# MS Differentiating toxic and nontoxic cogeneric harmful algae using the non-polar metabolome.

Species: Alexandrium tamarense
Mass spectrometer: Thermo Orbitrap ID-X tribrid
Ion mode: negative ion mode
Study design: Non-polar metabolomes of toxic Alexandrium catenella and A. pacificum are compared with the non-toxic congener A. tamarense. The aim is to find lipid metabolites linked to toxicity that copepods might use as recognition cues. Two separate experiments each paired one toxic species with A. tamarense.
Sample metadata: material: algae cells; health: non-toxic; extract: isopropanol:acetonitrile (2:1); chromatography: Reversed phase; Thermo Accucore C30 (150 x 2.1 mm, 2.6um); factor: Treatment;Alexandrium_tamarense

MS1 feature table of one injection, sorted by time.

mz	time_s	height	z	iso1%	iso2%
441.265	112	1.8e5	1	35	-
898.971	112	1.8e5	-	-	-
671.200	112	1.5e5	-	-	-
672.203	112	1.1e5	-	-	-
502.246	113	3.9e5	1	29	-
519.274	113	3.5e5	1	29	-
362.237	113	2.7e5	-	-	-
721.380	113	2.5e5	1	35	-
903.475	113	2.3e5	-	-	-
602.352	113	2.2e5	1	39	-
1174.546	113	1.8e5	1	79	-
231.932	113	1.7e5	-	-	-
847.358	113	1.4e5	1	42	-
673.338	113	1.4e5	-	-	-
435.260	113	1.2e5	-	-	-
836.499	113	1.1e5	-	-	-
639.173	113	1.0e5	-	-	-
875.444	113	6.0e5	1	58	-
1023.732	113	5.1e5	1	77	-
474.344	113	4.6e5	1	36	-
849.420	113	3.2e5	1	48	31
411.242	113	1.8e5	-	-	-
659.236	113	1.3e5	-	-	-
627.338	113	1.2e5	-	-	-
680.368	113	1.2e5	-	-	-
847.404	113	1.1e5	1	65	-
677.315	113	1.0e5	-	-	-
801.407	113	1.0e5	-	-	-
338.209	114	6.7e5	-	-	-
831.454	114	4.1e5	-	-	-
303.200	114	2.8e5	-	-	-
826.460	114	2.3e5	-	-	-
671.474	114	2.1e5	-	-	-
869.548	114	2.1e5	1	60	-
159.975	114	2.0e5	-	-	-
295.228	114	1.7e5	-	-	-
723.305	114	1.7e5	1	48	-
824.447	114	1.4e5	1	63	-
974.429	114	1.4e5	-	-	-
867.430	114	1.1e5	-	-	-
